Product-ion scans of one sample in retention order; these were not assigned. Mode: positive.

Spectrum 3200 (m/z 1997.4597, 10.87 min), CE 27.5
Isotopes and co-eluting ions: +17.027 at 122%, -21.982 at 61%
649.5173 100
773.5087 45
832.5872 44
599.5054 37
146.9817 36
184.0733 30
782.5753 29
723.4976 26
650.5242 21
198.0897 15
833.5907 12
764.9873 11
1096.4177 11
1001.7725 10
615.8505 9
362.7094 8
192.8061 6
148.1206 6

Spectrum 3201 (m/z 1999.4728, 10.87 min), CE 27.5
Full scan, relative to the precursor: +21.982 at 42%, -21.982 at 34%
184.0739 100
649.5203 58
650.5250 32
146.9823 30
832.5829 27
773.5102 24
599.5051 19
833.5807 16
782.5738 14
723.4965 12
625.5201 11
651.5268 9
774.5147 8
198.0893 8
724.5038 8
600.5095 7
577.5187 7
783.5700 7

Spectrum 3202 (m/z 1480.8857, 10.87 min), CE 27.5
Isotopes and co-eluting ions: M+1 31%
204.0873 100
186.0766 71
264.2692 60
144.0663 42
262.2534 38
290.0869 37
138.0555 28
1059.8019 26
126.0554 24
386.7632 24
355.2443 23
199.2519 23
164.8854 19

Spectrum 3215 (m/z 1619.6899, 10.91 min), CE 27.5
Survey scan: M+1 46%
184.0740 100
810.6025 6
649.5146 4
124.9998 3
650.5225 3
198.0893 2
146.9820 2

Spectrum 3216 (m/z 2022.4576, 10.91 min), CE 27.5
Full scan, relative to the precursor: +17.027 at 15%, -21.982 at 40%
649.5185 100
773.5119 40
832.5855 37
146.9822 22
650.5208 21
599.5051 14
782.5766 13
184.0744 12
198.0899 10
723.4967 9
774.5176 9
833.5872 8
627.5367 7
341.3057 6
1873.7238 3
577.5247 3
467.2667 3
771.8702 3

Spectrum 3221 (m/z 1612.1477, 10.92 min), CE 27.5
184.0739 100
1025.6799 5
125.0000 5
649.5164 5
508.7290 4
276.9101 4
323.1690 4
185.0772 4
224.9452 3
171.2172 3
183.6915 3
128.4978 2
160.2499 2
127.1038 2

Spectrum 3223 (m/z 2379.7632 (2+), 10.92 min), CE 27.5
810.5989 100
833.6034 97
649.5261 81
773.5098 68
832.5889 67
2897.4971 66
3066.2385 63
2595.4375 59
2040.9590 58
599.5096 57
1603.3157 53
1040.1448 50

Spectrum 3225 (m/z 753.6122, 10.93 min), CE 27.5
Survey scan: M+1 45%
184.0738 100
91.9543 11
91.9478 7
86.0967 4
743.3616 2

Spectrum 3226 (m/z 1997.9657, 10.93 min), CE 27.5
649.5205 100
832.5834 36
146.9817 34
773.5125 34
782.5705 29
184.0740 28
599.5038 26
650.5261 26
198.0896 16
578.5247 14
651.5550 13
600.5043 12
704.8224 10
453.6252 9
325.2068 9
285.3733 9
357.3975 8
301.6146 8

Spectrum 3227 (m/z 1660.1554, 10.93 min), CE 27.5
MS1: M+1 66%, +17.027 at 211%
649.5223 100
773.5020 43
645.9652 40
533.7241 38
146.9822 37
184.0730 33
252.2061 32
132.4091 21
118.8043 20

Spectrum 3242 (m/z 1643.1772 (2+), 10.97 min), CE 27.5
649.5190 100
832.5854 61
773.5117 55
650.5223 52
833.5887 40
774.5148 30
627.5363 8
341.3065 4
628.5417 4
489.2393 3
651.5262 2

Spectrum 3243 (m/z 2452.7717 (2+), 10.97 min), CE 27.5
832.5855 100
649.5190 90
773.5116 63
833.5876 25
650.5217 20
774.5142 16
1642.1790 7
627.5348 6
1643.1953 5
824.6207 4
341.3053 3
834.5911 2
489.2392 2
651.5260 2

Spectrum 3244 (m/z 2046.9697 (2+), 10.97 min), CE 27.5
649.5189 100
832.5856 90
773.5118 66
833.5886 30
650.5229 27
774.5148 19
627.5367 8
834.5934 4
1643.1777 4
1642.1732 4
824.6229 4
651.5242 3
341.3061 3
489.2397 3

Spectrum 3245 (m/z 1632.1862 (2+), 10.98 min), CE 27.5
649.5193 100
832.5851 67
773.5115 57
650.5225 51
833.5887 41
774.5141 33
810.6036 26
526.3302 15
811.6085 14
651.5261 10
834.5959 9
627.5361 8
775.5198 8
1632.1799 7
809.5911 6
625.5213 6
341.3082 6
808.5836 6

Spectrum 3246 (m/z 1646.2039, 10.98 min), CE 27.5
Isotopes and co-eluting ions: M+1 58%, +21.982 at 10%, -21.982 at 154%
184.0740 100
650.5238 12
649.5173 8
651.5266 8
146.9823 5
124.9998 4
652.5324 3
774.5219 3
775.5218 3
773.5150 2
198.0898 2

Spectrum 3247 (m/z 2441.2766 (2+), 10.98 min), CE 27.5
832.5852 100
649.5195 95
773.5126 63
833.5889 41
650.5225 35
774.5148 22
808.5845 20
625.5209 11
749.5083 11
627.5406 7
1642.1667 6
1643.1760 6
810.6054 6
809.5892 5
832.4258 5
834.5972 5
775.5284 4
651.5240 3

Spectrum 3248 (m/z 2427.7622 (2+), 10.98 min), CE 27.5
832.5864 100
649.5193 87
773.5117 64
833.5902 29
650.5211 21
782.5626 18
599.5040 11
774.5211 9
723.4963 9
1642.1729 9
783.5748 9
4489.4819 5
627.5341 4
1643.1797 4
2008.0375 4
1791.6865 3
749.5075 3
724.5030 3

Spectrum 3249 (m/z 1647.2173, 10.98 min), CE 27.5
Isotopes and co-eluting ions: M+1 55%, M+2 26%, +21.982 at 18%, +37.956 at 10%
184.0740 100
185.0781 5
198.0902 4
125.0001 4
649.5237 4
526.3326 3
650.5275 3
652.5327 2
651.5287 2

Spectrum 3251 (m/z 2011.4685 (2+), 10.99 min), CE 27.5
649.5184 100
832.5864 78
773.5098 61
833.5861 36
650.5179 28
782.5699 22
774.5199 19
810.6041 17
808.5881 16
599.5058 15
625.5217 14
809.5971 11
749.5200 11
723.4951 10
627.5416 8
649.6199 7
2592.1326 6
600.5101 6

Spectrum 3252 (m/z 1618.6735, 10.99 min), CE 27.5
649.5189 100
146.9822 49
773.5112 35
650.5232 34
625.5191 30
832.5840 29
184.0739 16
749.5119 16
833.5848 12
774.5163 12
808.5876 12
198.0896 10
599.5042 9
603.5352 9
723.4975 7
627.5388 7
600.5094 6
651.5312 6

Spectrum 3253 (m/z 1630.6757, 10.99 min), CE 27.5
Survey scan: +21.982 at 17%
649.5195 100
184.0740 74
773.5117 34
146.9821 26
832.5885 26
625.5187 20
650.5264 18
627.5409 10
198.0893 9
749.5182 9
774.5131 8
808.5873 6
341.3064 5
507.2155 5
635.4572 4
833.5977 4
1600.9174 4
1373.0328 4

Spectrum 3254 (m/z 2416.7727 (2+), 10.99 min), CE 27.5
832.5827 100
649.5161 90
773.5157 54
833.5942 44
650.5205 35
774.5228 23
808.5849 21
782.5683 19
810.6002 17
723.4943 13
625.5146 12
809.5880 12
599.5045 11
775.5189 10
834.5950 10
651.5269 9
783.5764 9
577.5230 8

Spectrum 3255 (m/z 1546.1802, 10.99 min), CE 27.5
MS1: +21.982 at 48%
184.0739 100
185.0770 6
125.0000 4
408.6823 3
282.7884 3
243.1317 3
192.0491 2
122.8213 2
117.7528 2
177.0227 2

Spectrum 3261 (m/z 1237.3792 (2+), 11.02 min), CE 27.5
649.5186 100
773.5117 44
832.5851 41
650.5225 30
833.5895 17
774.5149 15
627.5360 8
341.3066 4
489.2405 3
628.5402 3
651.5280 2

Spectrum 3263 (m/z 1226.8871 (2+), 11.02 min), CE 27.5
184.0739 100
649.5186 86
650.5214 64
832.5845 42
773.5136 33
774.5184 29
833.5898 22
625.5208 18
651.5306 16
808.5900 15
627.5353 13
810.6014 13
834.5954 12
626.5258 11
750.5137 10
775.5228 10
809.5882 9
507.2471 8

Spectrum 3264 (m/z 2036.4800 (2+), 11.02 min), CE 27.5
649.5183 100
832.5858 98
773.5122 63
833.5880 37
650.5228 31
774.5089 18
808.5833 13
625.5194 11
810.6033 11
627.5366 9
749.5100 9
834.5895 8
809.5890 8
651.5261 6
1642.1869 6
626.5222 5
341.3066 4
507.2349 4

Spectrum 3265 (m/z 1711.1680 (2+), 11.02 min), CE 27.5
649.5190 100
832.5859 98
773.5125 67
833.5888 50
650.5202 45
774.5168 28
627.5395 6
1643.1829 5
341.3046 4
1099.4896 4
1050.7640 4
533.5067 4
507.3484 3

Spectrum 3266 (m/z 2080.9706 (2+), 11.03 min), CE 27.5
832.5856 100
649.5195 98
773.5123 69
833.5931 37
650.5212 29
774.5148 20
1642.1754 8
627.5403 6
834.5936 4
2936.8030 4
3415.7058 4
651.5297 4
1711.1924 4
1643.1807 4
2240.0635 4
1439.7246 3
467.3373 3
507.1041 3

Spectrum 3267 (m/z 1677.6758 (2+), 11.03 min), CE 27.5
649.5196 100
832.5859 67
773.5126 58
650.5216 53
833.5865 50
774.5150 32
651.5300 14
834.5867 13
775.5190 10
627.5445 7
628.5411 5
2257.3501 5
3136.3396 4
341.3063 4
1625.0836 4
2162.1919 4
507.2702 3
253.7495 3

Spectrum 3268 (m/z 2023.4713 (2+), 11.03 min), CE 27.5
649.5193 100
832.5854 88
773.5109 62
833.5901 45
650.5220 39
774.5136 23
782.5673 20
723.4972 15
599.4995 12
834.5897 10
783.5753 8
627.5367 8
651.5284 6
775.5163 5
577.5219 5
600.5108 5
3595.1196 5
628.5455 4

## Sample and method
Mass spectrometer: Thermo Q Exactive Orbitrap
Run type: pooled QC
This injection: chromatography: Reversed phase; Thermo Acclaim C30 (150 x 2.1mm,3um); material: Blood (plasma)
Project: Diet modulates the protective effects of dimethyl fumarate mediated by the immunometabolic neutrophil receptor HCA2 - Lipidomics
